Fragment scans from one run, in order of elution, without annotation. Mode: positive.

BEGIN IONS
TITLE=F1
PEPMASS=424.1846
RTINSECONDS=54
142.020 16
157.082 15
159.026 13
169.016 14
170.017 19
173.035 19
191.057 20
196.060 15
214.079 31
215.058 13
219.062 14
228.118 17
232.094 13
233.103 18
237.059 15
244.084 25
247.096 16
262.094 30
265.064 14
273.094 16
273.132 15
274.102 13
275.100 14
288.082 18
290.095 68
293.040 14
303.112 13
304.122 15
309.103 15
321.125 27
337.210 13
360.231 17
361.175 16
378.182 100
379.220 13
381.457 17
END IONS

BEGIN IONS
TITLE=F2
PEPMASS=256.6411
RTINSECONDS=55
103.075 80
127.113 34
133.092 41
136.992 44
137.040 28
138.063 53
147.066 96
157.082 41
173.047 40
188.125 91
188.928 30
189.043 32
190.094 100
191.063 49
199.101 38
200.827 9
206.139 48
207.144 42
210.029 34
225.027 28
235.004 38
239.145 27
252.948 42
END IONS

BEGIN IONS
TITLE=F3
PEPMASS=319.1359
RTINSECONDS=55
112.896 18
149.059 16
217.021 16
217.127 22
232.084 13
245.031 16
275.100 26
319.137 100
END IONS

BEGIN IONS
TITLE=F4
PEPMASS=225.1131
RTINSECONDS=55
115.965 31
141.956 33
142.016 37
155.073 41
157.089 39
159.965 34
168.993 38
170.118 34
179.062 88
181.007 41
181.148 11
188.125 24
197.078 32
207.141 27
218.959 28
225.113 100
END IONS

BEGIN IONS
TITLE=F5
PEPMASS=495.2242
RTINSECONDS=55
85.969 46
188.025 36
210.009 22
214.085 60
223.934 20
226.075 28
226.955 31
228.125 22
244.088 76
262.099 33
264.142 13
265.067 33
273.109 20
280.110 14
288.079 22
290.090 71
308.092 38
309.117 46
312.109 21
319.162 43
322.123 21
332.898 16
335.111 30
348.154 21
358.788 17
359.059 32
362.113 11
374.147 24
375.089 24
392.170 28
446.252 30
448.052 19
449.215 100
450.216 37
476.203 39
493.214 21
END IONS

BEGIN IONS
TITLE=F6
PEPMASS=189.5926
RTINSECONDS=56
102.057 56
114.950 48
120.991 50
126.004 55
129.025 71
131.002 52
147.069 85
147.972 40
161.134 20
162.001 58
166.031 72
167.968 23
170.116 50
171.030 41
171.074 8
179.190 24
179.208 30
179.802 22
180.085 10
180.117 30
187.015 100
END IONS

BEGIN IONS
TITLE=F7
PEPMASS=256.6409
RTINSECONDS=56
83.088 30
115.008 39
149.008 58
157.082 49
159.134 49
170.119 39
174.051 29
187.047 31
188.129 43
189.130 85
189.877 7
190.098 100
191.067 52
195.215 42
203.183 40
205.200 28
209.070 30
210.107 33
215.142 20
221.117 49
239.147 52
END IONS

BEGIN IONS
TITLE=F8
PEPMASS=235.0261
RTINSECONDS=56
126.972 34
130.983 30
133.012 21
146.980 46
148.988 31
158.994 24
160.957 32
171.030 28
175.974 33
189.992 26
190.972 26
202.074 27
205.013 38
206.838 36
207.032 100
216.085 48
217.106 25
219.050 44
235.029 54
END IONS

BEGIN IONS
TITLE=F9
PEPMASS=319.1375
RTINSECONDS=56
105.057 12
151.100 13
169.953 12
191.057 9
201.015 15
202.099 13
218.024 11
231.028 10
234.973 11
253.116 10
292.921 8
293.013 10
317.172 9
319.137 100
END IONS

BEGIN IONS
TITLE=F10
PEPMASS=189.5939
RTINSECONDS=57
76.071 63
112.993 77
125.988 100
129.019 68
131.959 63
132.057 30
142.080 38
143.992 55
149.964 65
152.104 62
158.120 57
165.982 46
167.969 64
167.996 55
168.081 85
170.074 49
171.035 57
171.082 26
171.105 65
172.134 65
188.025 50
END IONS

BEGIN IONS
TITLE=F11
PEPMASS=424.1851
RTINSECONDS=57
112.949 20
157.084 19
162.029 27
164.192 26
169.013 19
173.043 22
179.041 20
191.056 36
193.068 26
197.047 22
206.039 28
214.076 24
215.029 23
219.063 35
219.774 20
228.120 26
232.081 37
237.064 19
244.087 38
253.078 22
262.094 96
263.103 30
273.095 25
280.138 28
290.091 95
291.066 25
303.112 100
308.109 23
319.691 28
321.123 27
323.112 19
374.369 20
376.225 24
378.183 78
380.177 23
424.188 47
END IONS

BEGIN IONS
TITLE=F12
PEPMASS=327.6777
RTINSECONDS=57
84.059 2
109.101 19
148.158 6
158.120 14
169.083 14
188.125 16
189.127 15
225.113 100
225.254 11
225.926 5
225.986 4
226.117 6
226.267 3
226.898 7
244.077 10
250.067 17
256.060 14
262.094 16
278.901 6
280.111 12
282.913 10
285.285 27
293.173 9
311.101 11
327.677 22
END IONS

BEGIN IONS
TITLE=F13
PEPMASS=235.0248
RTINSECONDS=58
89.939 22
100.030 21
101.069 9
123.974 19
126.095 23
130.978 26
133.021 28
142.975 25
147.947 18
148.987 21
149.018 34
157.082 11
159.104 11
164.990 21
168.058 31
171.035 14
172.017 13
173.045 11
186.998 6
189.026 21
191.060 8
193.964 16
197.013 18
206.866 21
207.030 61
208.043 24
219.058 21
220.981 17
235.023 100
END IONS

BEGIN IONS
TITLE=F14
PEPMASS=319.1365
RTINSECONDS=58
109.103 23
151.096 16
155.149 19
156.144 12
157.079 11
167.986 9
190.094 17
191.060 12
192.194 6
209.065 5
213.754 15
219.056 12
222.017 8
225.105 20
253.822 13
300.995 12
319.137 100
END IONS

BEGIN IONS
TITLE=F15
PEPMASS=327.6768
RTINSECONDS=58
75.966 12
101.970 14
127.142 8
141.051 11
157.082 17
187.023 14
188.130 25
189.130 11
208.141 8
216.106 13
216.875 11
220.199 2
224.253 14
225.024 10
225.063 16
225.113 100
225.233 8
226.868 7
227.177 2
244.086 10
248.084 11
255.151 13
262.098 11
268.066 12
276.047 17
293.214 10
295.981 8
307.124 7
309.232 4
327.677 22
END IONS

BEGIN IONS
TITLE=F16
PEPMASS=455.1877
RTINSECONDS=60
188.128 27
194.039 35
212.077 39
213.042 35
220.042 37
222.058 38
225.111 31
232.066 35
250.055 44
251.124 35
254.066 34
268.065 81
269.063 37
270.065 25
272.075 27
277.121 35
289.038 45
305.162 27
306.992 41
307.109 36
317.098 31
321.114 26
322.112 33
325.135 31
334.107 27
340.661 29
349.658 54
352.377 51
354.133 39
357.042 25
412.997 29
419.173 27
435.225 100
437.281 34
438.184 40
455.188 74
END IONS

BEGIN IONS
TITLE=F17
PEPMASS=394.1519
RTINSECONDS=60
117.093 43
189.130 37
190.017 30
214.053 52
216.103 51
220.184 25
225.111 100
228.125 64
230.047 35
239.976 20
243.053 50
244.024 31
260.058 53
261.091 32
261.114 43
263.067 40
271.203 56
278.072 24
279.071 49
292.084 30
327.681 11
329.173 49
360.110 57
375.131 47
376.966 48
END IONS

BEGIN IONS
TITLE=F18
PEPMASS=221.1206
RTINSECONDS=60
105.037 21
125.084 20
134.062 23
139.073 18
147.025 15
154.075 100
155.070 19
165.039 11
165.067 20
180.998 11
188.125 20
191.063 15
END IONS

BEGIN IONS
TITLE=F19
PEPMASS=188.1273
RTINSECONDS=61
86.063 40
86.939 18
102.057 26
112.989 17
128.020 35
128.946 22
134.066 21
134.958 15
138.059 32
147.067 29
147.906 9
163.942 37
163.965 26
166.018 35
171.034 30
173.045 27
181.121 20
184.973 3
188.130 100
END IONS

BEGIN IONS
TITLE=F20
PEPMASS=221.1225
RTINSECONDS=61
87.032 20
105.037 15
118.996 14
134.062 19
147.025 11
154.075 100
154.882 7
155.122 5
165.031 13
190.094 30
213.059 13
END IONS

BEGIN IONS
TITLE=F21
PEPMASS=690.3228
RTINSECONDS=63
188.123 12
207.144 14
214.081 17
215.081 12
226.075 15
230.053 16
244.080 24
246.075 12
246.933 12
250.916 14
259.930 11
262.100 33
280.081 15
284.064 15
285.114 18
320.153 11
330.147 14
333.138 15
339.082 12
356.131 17
361.058 13
374.144 20
398.141 13
429.176 11
449.215 50
450.228 17
456.091 14
465.187 11
467.562 13
485.192 100
486.215 15
487.097 15
487.207 22
487.983 16
535.625 15
536.656 13
END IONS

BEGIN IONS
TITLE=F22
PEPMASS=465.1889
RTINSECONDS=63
145.103 14
172.988 23
173.046 18
184.009 22
188.131 32
205.069 21
206.141 17
211.964 24
221.017 31
225.108 29
230.042 100
232.051 32
241.030 35
244.092 37
247.046 24
252.077 29
260.053 26
262.053 15
268.079 24
277.062 29
277.939 33
278.075 48
283.104 34
286.112 19
298.095 21
303.106 25
331.203 22
334.117 32
335.123 32
364.257 24
374.108 21
394.082 26
401.030 28
416.179 23
421.052 26
465.191 55
END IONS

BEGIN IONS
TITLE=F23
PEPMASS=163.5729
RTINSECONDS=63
108.001 27
132.055 35
133.042 70
138.984 20
139.980 39
141.061 40
142.132 7
145.120 6
152.066 100
152.109 22
161.068 30
END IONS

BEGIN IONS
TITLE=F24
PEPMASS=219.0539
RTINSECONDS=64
84.057 34
115.010 32
133.974 24
140.106 53
154.073 100
165.082 25
171.031 42
173.048 40
178.932 32
188.123 26
189.212 22
190.102 58
191.053 39
206.145 39
207.030 50
219.052 47
END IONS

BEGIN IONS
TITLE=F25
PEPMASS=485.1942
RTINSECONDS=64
152.094 48
159.069 55
209.045 64
228.116 51
232.081 74
244.085 44
245.090 100
250.058 64
261.863 16
262.094 63
280.115 49
280.914 62
281.124 53
282.906 47
283.706 26
283.790 21
299.067 70
299.091 73
349.153 48
354.152 74
356.140 71
358.088 41
367.970 47
372.437 33
374.158 60
414.057 97
449.220 53
450.227 95
452.210 51
467.334 62
END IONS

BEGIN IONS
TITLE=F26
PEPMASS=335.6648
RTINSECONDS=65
102.055 15
114.099 15
127.962 12
129.057 17
153.086 15
171.014 14
176.008 15
183.026 15
188.126 6
206.138 100
206.158 19
208.141 16
222.058 27
225.111 21
227.111 14
230.050 15
234.096 16
239.041 15
242.050 20
242.096 19
244.083 18
248.056 19
252.074 24
259.180 10
260.059 24
260.241 8
260.321 9
261.062 14
275.116 17
278.069 11
278.882 29
290.082 19
291.090 13
308.090 19
317.119 10
END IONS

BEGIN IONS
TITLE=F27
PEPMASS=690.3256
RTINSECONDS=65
96.054 21
168.107 22
215.075 16
230.047 17
232.108 16
233.094 21
244.085 42
245.084 14
261.008 13
262.095 61
262.132 33
265.112 18
272.073 14
280.058 13
280.109 16
290.084 13
293.054 27
298.070 28
319.163 23
374.149 52
375.162 15
422.354 18
428.126 19
431.217 13
449.215 53
450.211 19
450.256 14
465.196 17
485.194 100
485.238 18
486.192 30
487.191 27
504.117 16
530.952 14
578.116 17
596.077 15
END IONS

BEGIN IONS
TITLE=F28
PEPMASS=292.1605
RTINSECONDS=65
123.040 2
126.037 3
142.021 2
156.055 2
157.084 100
157.127 2
158.089 6
160.031 2
161.063 6
172.223 2
179.072 5
179.171 2
188.131 4
190.066 3
197.938 3
206.135 2
217.101 2
225.112 63
225.148 3
225.248 2
226.112 10
226.877 2
227.107 3
244.090 2
246.122 2
249.062 2
251.071 2
256.155 2
262.096 2
262.117 3
264.100 2
265.099 2
266.071 2
274.194 2
275.238 2
280.108 2
END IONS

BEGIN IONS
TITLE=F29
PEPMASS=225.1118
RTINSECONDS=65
81.958 7
96.933 9
113.959 9
142.019 8
159.973 13
188.126 7
189.130 10
208.043 7
214.075 17
225.111 100
END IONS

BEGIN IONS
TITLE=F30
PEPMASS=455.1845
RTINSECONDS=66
86.061 21
178.988 19
188.126 21
219.067 16
230.099 18
250.053 18
250.102 17
250.149 18
251.197 15
267.071 18
267.120 15
268.067 46
269.067 27
287.155 24
294.021 25
303.107 44
305.151 15
307.110 23
309.120 19
315.154 15
322.111 32
323.127 16
324.139 32
324.336 16
326.121 19
335.110 16
340.137 20
350.138 23
360.160 19
380.115 15
390.153 15
417.194 15
435.224 29
438.170 18
453.243 15
455.186 100
END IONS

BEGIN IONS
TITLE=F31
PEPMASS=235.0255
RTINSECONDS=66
108.970 44
130.984 42
131.004 40
131.982 40
133.016 44
146.972 25
148.987 29
173.059 21
177.088 28
190.138 29
195.062 25
204.111 28
207.034 100
213.042 23
219.082 36
235.024 34
END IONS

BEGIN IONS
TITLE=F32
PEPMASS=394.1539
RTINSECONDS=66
89.940 40
113.057 35
130.988 55
143.977 21
172.005 37
178.031 21
194.990 12
200.002 38
206.121 35
225.112 100
230.892 9
231.050 20
238.009 25
262.082 26
265.093 28
278.065 58
278.099 12
280.071 30
281.087 36
318.072 24
319.119 28
327.674 91
END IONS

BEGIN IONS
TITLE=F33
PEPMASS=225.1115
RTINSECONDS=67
89.943 14
105.038 16
138.972 13
139.035 17
141.959 21
159.967 19
160.026 21
169.013 8
170.111 15
173.048 23
178.042 18
179.064 16
181.119 6
188.123 17
193.032 19
197.075 18
201.086 10
206.144 22
207.142 17
214.074 13
225.110 100
END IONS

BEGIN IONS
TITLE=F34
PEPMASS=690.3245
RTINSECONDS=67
187.028 13
212.028 20
212.961 14
214.075 63
233.101 24
243.971 15
244.083 60
245.072 15
245.093 17
256.031 15
262.097 20
282.061 12
298.076 26
318.079 12
319.165 16
374.149 55
374.204 16
375.149 15
378.148 14
392.162 15
431.208 13
432.208 15
449.217 100
450.223 31
453.937 13
464.180 14
468.078 15
472.181 17
485.192 92
486.202 43
487.197 23
488.809 16
523.116 17
543.943 22
554.257 15
561.135 13
END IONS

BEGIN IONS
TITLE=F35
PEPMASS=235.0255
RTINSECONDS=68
112.991 39
130.974 22
133.021 33
135.946 28
144.912 4
149.001 9
161.980 29
170.116 29
170.139 29
179.104 29
187.011 45
188.129 34
189.031 27
194.948 20
204.079 34
205.022 42
207.030 100
209.028 4
213.045 18
219.060 30
224.157 27
231.043 30
235.022 28
END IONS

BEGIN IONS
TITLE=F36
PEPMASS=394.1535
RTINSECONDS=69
92.872 20
132.945 20
149.021 24
165.010 10
172.941 22
188.125 19
191.060 20
206.781 7
212.033 21
220.031 14
225.111 54
230.056 20
232.023 23
239.883 5
244.024 13
244.105 19
293.050 14
307.145 14
319.079 22
321.086 10
327.674 100
328.189 22
328.686 22
352.202 30
375.150 24
376.148 12
379.847 9
END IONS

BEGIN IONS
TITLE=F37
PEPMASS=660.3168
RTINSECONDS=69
210.015 38
249.059 57
250.061 65
251.052 39
253.043 36
258.969 37
260.058 57
264.052 46
266.067 51
268.062 53
269.076 42
273.105 36
303.137 54
307.116 51
317.097 41
320.071 30
322.123 39
325.119 68
335.118 51
336.105 39
378.164 48
382.141 54
394.161 70
419.157 42
438.188 32
445.056 41
449.218 43
453.200 39
454.197 34
455.182 100
456.186 32
457.188 85
473.175 46
474.958 44
491.106 33
524.052 33
END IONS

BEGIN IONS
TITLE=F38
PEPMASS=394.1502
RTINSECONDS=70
138.003 44
148.006 45
165.998 66
173.988 61
183.110 37
184.036 42
185.988 57
187.006 19
188.125 50
191.054 42
202.990 45
207.027 25
209.065 80
211.039 37
212.040 58
225.113 97
227.990 15
229.141 60
230.046 40
232.099 79
239.087 70
259.100 35
260.052 47
264.090 100
278.065 28
319.084 34
327.677 66
328.174 49
328.672 40
377.318 45
END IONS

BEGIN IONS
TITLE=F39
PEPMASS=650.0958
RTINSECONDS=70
189.921 22
190.047 15
190.097 56
207.024 34
229.924 50
266.185 15
317.987 64
357.035 38
373.977 53
390.090 27
409.152 35
425.063 42
445.191 41
500.660 54
508.967 55
522.102 36
556.192 37
573.993 58
583.025 25
583.577 100
611.017 24
633.185 25
647.401 25
END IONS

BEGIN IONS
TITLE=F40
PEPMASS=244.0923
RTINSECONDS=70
85.099 38
107.084 37
116.964 27
132.140 5
184.999 43
222.005 36
225.111 100
229.177 21
END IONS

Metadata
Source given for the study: Homo sapiens
Instrument: maXis
Study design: Personal beauty products brought in by volunteers were analysed by LC-MS/MS to catalogue ingredients that later appear on skin. The products were sampled before the study (T0) and when volunteers returned to their normal routine (weeks 7-9). Each run is one product from one volunteer.
Preparation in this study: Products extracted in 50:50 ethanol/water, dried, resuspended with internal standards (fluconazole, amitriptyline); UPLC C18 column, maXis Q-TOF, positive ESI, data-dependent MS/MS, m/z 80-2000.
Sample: method: UPLC-Q-TOF maXis positive mode; material: personal beauty product
Title: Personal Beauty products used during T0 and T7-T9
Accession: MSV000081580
